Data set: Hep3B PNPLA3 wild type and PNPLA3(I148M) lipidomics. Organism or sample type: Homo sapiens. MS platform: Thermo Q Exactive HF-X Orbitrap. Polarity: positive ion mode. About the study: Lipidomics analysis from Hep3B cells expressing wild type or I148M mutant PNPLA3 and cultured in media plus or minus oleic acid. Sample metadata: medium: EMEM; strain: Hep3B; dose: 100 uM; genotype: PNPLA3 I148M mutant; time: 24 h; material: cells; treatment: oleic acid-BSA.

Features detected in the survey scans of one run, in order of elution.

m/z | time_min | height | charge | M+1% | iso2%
707.491 | 16.82 | 7.0e5 | - | - | -
628.600 | 16.84 | 1.9e6 | 1 | 41 | -
820.704 | 16.84 | 6.5e5 | - | - | -
650.657 | 16.85 | 1.1e6 | 1 | 33 | -
586.592 | 16.85 | 6.3e5 | 1 | 41 | -
666.653 | 16.87 | 3.0e6 | 1 | 43 | 10
660.569 | 16.87 | 1.1e6 | 1 | 54 | -
802.633 | 16.88 | 2.6e6 | 1 | 49 | -
674.645 | 16.88 | 1.5e6 | 1 | 56 | -
696.626 | 16.88 | 1.5e6 | 1 | 43 | -
656.634 | 16.88 | 1.1e6 | 1 | 50 | -
714.690 | 16.88 | 6.9e5 | 1 | 53 | -
697.661 | 16.88 | 6.1e5 | 1 | 60 | -
1054.297 | 16.95 | 2.9e6 | 1 | 102 | 99
1083.308 | 16.95 | 4.9e5 | 1 | 51 | -
703.654 | 16.95 | 4.9e5 | - | - | -
687.631 | 16.96 | 2.1e6 | 1 | 30 | -
850.629 | 16.96 | 2.1e6 | 1 | 52 | 17
636.629 | 16.96 | 9.7e5 | - | - | -
744.648 | 16.96 | 5.8e5 | - | - | -
872.609 | 16.96 | 5.7e5 | 1 | 49 | -
826.667 | 16.96 | 5.4e5 | - | - | -
1150.819 | 16.96 | 5.4e5 | 1 | 65 | -
800.651 | 16.98 | 8.9e5 | - | - | -
1102.805 | 16.98 | 6.8e5 | 1 | 72 | 27
821.705 | 16.98 | 5.1e5 | 1 | 33 | -
708.611 | 17.02 | 1.5e6 | 1 | 38 | -
751.564 | 17.02 | 6.3e5 | 1 | 52 | -
876.647 | 17.04 | 3.4e6 | 1 | 51 | 25
834.679 | 17.05 | 3.6e6 | 1 | 56 | 16
794.687 | 17.05 | 3.2e6 | 1 | 54 | 17
776.616 | 17.08 | 8.7e5 | 1 | 51 | -
1367.914 | 17.08 | 5.2e5 | 1 | 78 | -
692.666 | 17.10 | 5.4e6 | 1 | 47 | 12
686.585 | 17.10 | 1.8e6 | 1 | 42 | 15
1318.233 | 17.10 | 1.1e6 | 1 | 101 | 63
612.608 | 17.10 | 9.0e5 | 1 | 63 | -
654.638 | 17.10 | 7.0e5 | 1 | 48 | -
863.699 | 17.10 | 6.7e5 | - | - | -
824.614 | 17.13 | 1.0e6 | 1 | 66 | 13
383.331 | 17.13 | 7.9e5 | - | - | -
661.612 | 17.13 | 7.0e5 | 1 | 38 | -
876.686 | 17.15 | 1.2e6 | 1 | 60 | -
1028.790 | 17.19 | 6.4e5 | 1 | 68 | 25
745.656 | 17.20 | 6.2e6 | - | - | -
662.645 | 17.20 | 1.8e6 | 1 | 58 | 18
644.634 | 17.20 | 1.5e6 | 1 | 52 | 24
624.629 | 17.22 | 9.0e5 | 1 | 44 | -
727.564 | 17.22 | 6.9e5 | 1 | 56 | -
820.704 | 17.23 | 6.0e5 | - | - | -
821.707 | 17.26 | 5.1e5 | - | - | -
852.647 | 17.28 | 7.0e6 | 1 | 59 | 18
844.679 | 17.28 | 6.1e6 | 1 | 56 | -
650.642 | 17.28 | 7.4e5 | 1 | 61 | -
878.660 | 17.31 | 1.2e6 | 1 | 53 | -
1026.947 | 17.31 | 1.1e6 | 1 | 42 | -
847.677 | 17.31 | 7.7e5 | - | - | -
1011.917 | 17.33 | 5.2e6 | 1 | 81 | 31
984.905 | 17.33 | 4.5e6 | 1 | 90 | -
989.862 | 17.33 | 3.6e6 | 1 | 73 | 24
776.653 | 17.33 | 2.1e6 | 1 | 52 | 14
1025.933 | 17.33 | 9.4e5 | - | - | -
384.325 | 17.33 | 7.6e5 | - | - | -
808.932 | 17.33 | 5.1e5 | - | - | -
703.567 | 17.33 | 5.1e5 | - | - | -
947.911 | 17.34 | 5.7e6 | 1 | 66 | 21
802.632 | 17.34 | 5.3e6 | - | - | -
803.673 | 17.34 | 7.8e5 | - | - | -
804.638 | 17.36 | 7.7e5 | - | - | -
1006.859 | 17.36 | 6.5e5 | - | - | -
991.950 | 17.36 | 5.1e5 | 1 | 88 | -
701.548 | 17.36 | 5.0e5 | - | - | -
668.654 | 17.36 | 5.0e5 | 1 | 48 | -
837.682 | 17.37 | 5.9e6 | 1 | 50 | 15
846.678 | 17.37 | 1.8e6 | - | - | -
1164.834 | 17.37 | 1.6e6 | 1 | 71 | 27
369.351 | 17.37 | 1.0e6 | 1 | 28 | -
874.656 | 17.37 | 8.9e5 | - | - | -
852.684 | 17.39 | 3.0e6 | 1 | 55 | 18
620.633 | 17.39 | 2.4e6 | 1 | 51 | 11
879.703 | 17.39 | 5.1e5 | - | - | -
658.612 | 17.40 | 6.6e6 | 1 | 50 | 11
680.667 | 17.40 | 1.6e6 | - | - | -
828.646 | 17.43 | 8.4e5 | 1 | 68 | -
1128.316 | 17.45 | 1.6e6 | 1 | 109 | 108
668.618 | 17.46 | 2.9e6 | 1 | 43 | 13
673.574 | 17.46 | 2.1e6 | 1 | 50 | 21
878.699 | 17.46 | 7.1e5 | - | - | -
1283.158 | 17.47 | 6.8e6 | 1 | 94 | 43
1310.168 | 17.47 | 2.2e6 | 1 | 101 | 54
1288.112 | 17.47 | 2.1e6 | 1 | 91 | 43
818.662 | 17.47 | 9.1e5 | 1 | 49 | -
1325.197 | 17.47 | 6.8e5 | 1 | 79 | -
844.731 | 17.47 | 5.2e5 | - | - | -
694.634 | 17.49 | 5.2e6 | 1 | 50 | 12
699.589 | 17.49 | 4.3e6 | - | - | -
1246.162 | 17.49 | 2.5e6 | 1 | 92 | 39
715.563 | 17.49 | 1.6e6 | - | - | -
395.352 | 17.49 | 1.2e6 | 1 | 26 | -
339.289 | 17.49 | 1.0e6 | 1 | 24 | -
659.594 | 17.49 | 8.4e5 | - | - | -
600.608 | 17.49 | 7.6e5 | 1 | 51 | -
868.708 | 17.49 | 6.1e5 | - | - | -
834.717 | 17.50 | 1.1e6 | 1 | 55 | -
839.674 | 17.50 | 1.0e6 | 1 | 60 | -
725.609 | 17.50 | 8.3e5 | - | - | -
720.651 | 17.50 | 7.6e5 | 1 | 38 | -
860.734 | 17.52 | 1.1e6 | 1 | 86 | -
865.689 | 17.52 | 9.7e5 | 1 | 57 | -
650.642 | 17.52 | 4.9e5 | - | - | -
891.704 | 17.53 | 8.1e5 | 1 | 49 | -
271.151 | 17.55 | 1.2e6 | - | - | -
887.749 | 17.55 | 8.5e5 | - | - | -
995.911 | 17.55 | 6.5e5 | 1 | 83 | -
724.659 | 17.55 | 6.2e5 | - | - | -
678.688 | 17.56 | 8.7e5 | 1 | 37 | -
810.717 | 17.56 | 6.2e5 | 1 | 41 | -
441.298 | 17.56 | 4.9e5 | - | - | -
634.650 | 17.58 | 6.0e6 | 1 | 50 | 10
656.632 | 17.58 | 1.5e6 | 1 | 40 | -
647.558 | 17.59 | 8.1e5 | 1 | 45 | -
644.634 | 17.61 | 7.3e5 | - | - | -
941.720 | 17.61 | 5.0e5 | 1 | 58 | -
822.673 | 17.62 | 2.6e6 | 1 | 58 | -
816.649 | 17.62 | 2.2e6 | 1 | 52 | -
673.574 | 17.62 | 9.3e5 | - | - | -
662.644 | 17.62 | 8.3e5 | - | - | -
936.766 | 17.62 | 6.4e5 | 1 | 77 | -
854.659 | 17.64 | 1.6e6 | 1 | 53 | -
698.642 | 17.67 | 7.0e6 | 1 | 45 | 12
658.649 | 17.67 | 6.7e6 | 1 | 50 | 14
720.697 | 17.67 | 1.3e6 | 1 | 63 | -
786.637 | 17.67 | 6.7e5 | - | - | -
714.616 | 17.67 | 5.2e5 | - | - | -
608.634 | 17.72 | 3.2e6 | 1 | 48 | 11
630.616 | 17.72 | 6.9e5 | 1 | 46 | -
747.662 | 17.75 | 8.7e5 | - | - | -
638.647 | 17.76 | 5.8e5 | 1 | 38 | -
1030.805 | 17.81 | 8.3e5 | 1 | 60 | 25
339.289 | 17.82 | 5.5e5 | - | - | -
1056.820 | 17.84 | 3.3e6 | 1 | 68 | 23
603.534 | 17.86 | 1.5e6 | 1 | 35 | -
760.691 | 17.86 | 7.8e5 | - | - | -
862.749 | 17.87 | 4.6e6 | 1 | 66 | -
856.678 | 17.87 | 2.6e6 | 1 | 57 | 20
889.763 | 17.87 | 1.8e6 | - | - | -
656.629 | 17.87 | 1.4e6 | 1 | 55 | -
1203.335 | 17.87 | 1.3e6 | 1 | 83 | 73
678.687 | 17.87 | 1.3e6 | 1 | 44 | -
912.765 | 17.87 | 1.2e6 | 1 | 86 | -
1202.334 | 17.87 | 1.0e6 | - | - | -
383.331 | 17.87 | 7.7e5 | - | - | -
264.268 | 17.87 | 6.1e5 | - | - | -
694.682 | 17.89 | 6.0e6 | 1 | 52 | 12
836.733 | 17.89 | 3.2e6 | 1 | 61 | 28
688.600 | 17.89 | 2.4e6 | 1 | 47 | 16
867.704 | 17.89 | 2.1e6 | 1 | 54 | -
1322.264 | 17.89 | 1.7e6 | 1 | 92 | 47
614.623 | 17.89 | 1.6e6 | 1 | 46 | -
841.687 | 17.89 | 1.1e6 | 1 | 59 | -
1300.283 | 17.89 | 9.0e5 | 1 | 73 | -
917.721 | 17.89 | 6.3e5 | 1 | 50 | -
827.711 | 17.89 | 5.2e5 | - | - | -
840.729 | 17.92 | 1.1e6 | - | - | -
886.749 | 17.92 | 1.1e6 | - | - | -
834.718 | 17.95 | 9.6e5 | 1 | 69 | -
735.569 | 17.96 | 1.3e6 | 1 | 50 | 21
217.105 | 17.96 | 8.5e5 | - | - | -
808.703 | 17.96 | 7.4e5 | 1 | 47 | -
829.717 | 17.98 | 2.9e6 | 1 | 52 | 15
721.580 | 17.98 | 7.0e5 | 1 | 49 | -
762.660 | 17.98 | 6.5e5 | 1 | 63 | -
855.744 | 18.03 | 5.8e5 | - | - | -
911.708 | 18.03 | 5.1e5 | 1 | 54 | -
869.719 | 18.04 | 1.5e6 | 1 | 49 | -
804.646 | 18.04 | 1.4e6 | 1 | 55 | -
234.097 | 18.04 | 8.4e5 | - | - | -
839.699 | 18.04 | 5.8e5 | - | - | -
852.645 | 18.06 | 1.6e6 | 1 | 47 | 16
689.644 | 18.06 | 8.1e5 | 1 | 44 | -
676.661 | 18.07 | 6.6e5 | 1 | 40 | -
938.781 | 18.10 | 1.8e6 | 1 | 84 | -
995.911 | 18.10 | 1.3e6 | 1 | 61 | 27
914.723 | 18.15 | 1.2e6 | 1 | 53 | -
795.628 | 18.16 | 5.7e6 | 1 | 60 | 17
839.662 | 18.16 | 3.1e6 | 1 | 67 | -
817.610 | 18.16 | 3.1e6 | 1 | 64 | 17
838.692 | 18.16 | 1.5e6 | - | - | -
622.650 | 18.16 | 1.1e6 | 1 | 46 | -
833.584 | 18.16 | 9.4e5 | 1 | 62 | -
796.699 | 18.16 | 7.4e5 | - | - | -
868.676 | 18.16 | 6.3e5 | - | - | -
882.763 | 18.16 | 5.6e5 | - | - | -
711.569 | 18.18 | 1.2e6 | 1 | 54 | -
652.660 | 18.18 | 1.0e6 | 1 | 51 | -
854.698 | 18.18 | 7.0e5 | 1 | 66 | -
370.355 | 18.18 | 5.7e5 | - | - | -
895.736 | 18.20 | 5.7e6 | 1 | 58 | -
940.739 | 18.20 | 4.0e6 | 1 | 65 | 23
917.794 | 18.20 | 3.6e6 | 1 | 52 | -
